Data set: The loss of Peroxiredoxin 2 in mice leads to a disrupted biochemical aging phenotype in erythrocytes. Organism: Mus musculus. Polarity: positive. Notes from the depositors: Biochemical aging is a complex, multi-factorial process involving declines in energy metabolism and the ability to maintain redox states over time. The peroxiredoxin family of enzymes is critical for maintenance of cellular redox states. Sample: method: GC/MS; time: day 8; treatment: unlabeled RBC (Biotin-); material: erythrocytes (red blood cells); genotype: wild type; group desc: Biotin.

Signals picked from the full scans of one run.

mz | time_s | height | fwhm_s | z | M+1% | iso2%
63.1 | 213 | 1.5e5 | 2 | - | - | -
96.8 | 213 | 8.3e4 | 1 | - | - | -
186.6 | 213 | 7.6e4 | 1 | - | - | -
67.3 | 213 | 1.2e5 | 2 | - | - | -
99.0 | 213 | 3.0e5 | 2 | - | - | -
83.2 | 213 | 2.2e5 | 2 | - | - | -
88.1 | 213 | 1.7e5 | 1 | - | - | -
125.8 | 213 | 1.3e5 | 1 | - | - | -
117.1 | 213 | 1.2e5 | 2 | - | - | -
96.1 | 213 | 1.2e5 | 4 | - | - | -
66.8 | 213 | 1.0e5 | 2 | - | - | -
153.4 | 213 | 9.7e4 | 1 | - | - | -
66.0 | 213 | 8.0e4 | 4 | - | - | -
80.0 | 213 | 6.4e4 | 2 | - | - | -
111.4 | 213 | 6.4e4 | 2 | - | - | -
53.0 | 213 | 2.6e5 | 1 | - | - | -
112.1 | 213 | 2.4e5 | 2 | - | - | -
97.1 | 213 | 1.8e5 | 2 | - | - | -
127.2 | 213 | 1.5e5 | 1 | - | - | -
82.1 | 213 | 1.5e5 | 1 | - | - | -
139.5 | 213 | 1.2e5 | 1 | - | - | -
81.1 | 213 | 9.6e4 | 1 | - | - | -
150.0 | 213 | 8.1e4 | 1 | - | - | -
138.0 | 213 | 7.9e4 | 1 | - | - | -
51.1 | 213 | 6.3e4 | 2 | - | - | -
282.3 | 214 | 8.7e4 | 2 | - | - | -
154.0 | 214 | 6.9e4 | 1 | - | - | -
120.4 | 214 | 8.2e4 | 3 | - | - | -
66.2 | 216 | 1.1e5 | 3 | - | - | -
70.3 | 216 | 1.1e5 | 3 | - | - | -
119.1 | 216 | 6.4e4 | 3 | - | - | -
149.0 | 216 | 9.6e4 | 1 | - | - | -
282.1 | 217 | 1.1e5 | 3 | - | - | -
66.0 | 217 | 9.9e4 | 2 | - | - | -
142.9 | 217 | 6.7e4 | 2 | - | - | -
105.3 | 218 | 2.2e5 | 1 | - | - | -
104.7 | 218 | 1.9e5 | 1 | - | - | -
79.0 | 218 | 9.2e4 | 2 | - | - | -
103.1 | 218 | 6.2e4 | 3 | - | - | -
145.2 | 219 | 1.2e5 | 2 | - | - | -
